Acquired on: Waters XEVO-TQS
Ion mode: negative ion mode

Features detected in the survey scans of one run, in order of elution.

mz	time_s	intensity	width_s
141.289	507	1.1e6	42
98.970	507	9.6e5	16
158.960	507	7.9e5	26
158.575	507	7.0e5	13
83.092	507	5.3e5	16
273.171	507	5.1e5	24
172.596	510	2.8e6	21
116.704	510	2.5e6	21
172.468	510	2.2e6	16
116.833	510	2.1e6	21
97.177	510	4.6e5	24
172.916	512	4.1e6	18
172.724	512	3.7e6	16
141.225	512	1.7e6	16
166.962	512	1.4e6	26
197.180	512	1.2e6	24
154.670	512	1.2e6	13
134.823	512	8.1e5	32
224.645	512	6.0e5	24
166.578	515	1.1e6	16
175.221	515	1.0e6	34
156.911	518	5.2e5	21
119.265	518	4.1e5	40
258.895	520	1.2e6	21
254.862	520	7.5e5	32
156.655	520	6.2e5	26
194.299	520	5.0e5	26
82.836	520	4.7e5	29
95.256	523	2.1e6	16
273.875	523	1.2e6	13
273.107	523	1.1e6	32
274.131	523	1.0e6	32
304.796	523	6.0e5	37
255.502	523	4.4e5	18
336.612	525	9.8e5	42
266.833	525	6.6e5	24
274.708	525	4.6e5	34
195.068	528	3.5e6	13
194.940	528	2.9e6	24
195.260	528	1.6e6	13
